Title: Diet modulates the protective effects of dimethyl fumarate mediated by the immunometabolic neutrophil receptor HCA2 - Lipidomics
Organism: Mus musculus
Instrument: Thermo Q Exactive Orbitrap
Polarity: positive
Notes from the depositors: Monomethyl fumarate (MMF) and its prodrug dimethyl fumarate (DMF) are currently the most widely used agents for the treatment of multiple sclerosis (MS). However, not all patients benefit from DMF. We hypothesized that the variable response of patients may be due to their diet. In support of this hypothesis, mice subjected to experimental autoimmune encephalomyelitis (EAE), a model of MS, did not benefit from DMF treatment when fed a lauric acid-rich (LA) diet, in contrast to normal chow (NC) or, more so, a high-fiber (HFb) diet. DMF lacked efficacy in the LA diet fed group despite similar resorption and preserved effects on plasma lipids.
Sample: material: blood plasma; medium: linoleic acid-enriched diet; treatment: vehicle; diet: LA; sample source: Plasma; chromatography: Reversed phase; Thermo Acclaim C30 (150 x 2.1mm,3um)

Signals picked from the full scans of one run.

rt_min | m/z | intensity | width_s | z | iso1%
19.22 | 803.636 | 2.4e5 | 11 | - | -
19.24 | 892.741 | 3.8e6 | 15 | 1 | 63
19.24 | 778.693 | 3.3e6 | 16 | 1 | 53
19.24 | 897.696 | 3.0e6 | 15 | 1 | 61
19.24 | 783.649 | 2.6e6 | 18 | 1 | 55
19.24 | 805.710 | 6.6e5 | 34 | - | -
19.24 | 895.738 | 3.9e5 | 39 | - | -
19.24 | 913.670 | 3.8e5 | 15 | 1 | 55
19.24 | 561.488 | 2.9e5 | 15 | 1 | 38
19.28 | 809.664 | 1.1e6 | 15 | 1 | 53
19.31 | 687.570 | 5.0e5 | 15 | 1 | 50
19.34 | 923.711 | 1.5e6 | 13 | 1 | 65
19.34 | 800.747 | 4.1e5 | 11 | 1 | 46
19.34 | 1042.865 | 3.6e5 | 9 | 1 | 68
19.34 | 778.766 | 3.1e5 | 9 | 1 | 51
19.34 | 996.858 | 3.0e5 | 13 | 1 | 40
19.34 | 921.755 | 2.4e5 | 36 | - | -
19.36 | 1016.849 | 3.4e5 | 7 | 1 | 87
19.39 | 887.730 | 3.9e6 | 10 | 1 | 53
19.39 | 837.638 | 1.7e6 | 6 | 1 | 57
19.39 | 863.653 | 1.3e6 | 7 | 1 | 60
19.39 | 1647.357 | 6.0e5 | 6 | - | -
19.39 | 1620.338 | 5.0e5 | 6 | 1 | 97
19.43 | 882.776 | 4.3e6 | 14 | 1 | 52
19.43 | 1571.321 | 3.4e6 | 16 | - | -
19.48 | 787.620 | 1.0e7 | 13 | 1 | 55
19.48 | 1597.336 | 2.1e6 | 21 | - | -
19.48 | 975.606 | 1.9e6 | 11 | - | -
19.48 | 908.791 | 1.3e6 | 13 | - | -
19.48 | 964.795 | 6.1e5 | 23 | - | -
19.52 | 740.606 | 1.1e7 | 13 | 1 | 51
19.52 | 749.664 | 7.2e6 | 11 | 1 | 54
19.52 | 813.616 | 4.3e6 | 11 | 1 | 71
19.52 | 808.713 | 4.1e6 | 11 | - | -
19.52 | 839.634 | 4.0e6 | 11 | 1 | 62
19.52 | 1536.272 | 3.3e6 | 13 | 1 | 81
19.52 | 1510.260 | 3.0e6 | 13 | 1 | 108
19.52 | 807.717 | 3.0e6 | 13 | - | -
19.52 | 1562.275 | 2.5e6 | 11 | 1 | 99
19.52 | 856.624 | 8.0e5 | 13 | - | -
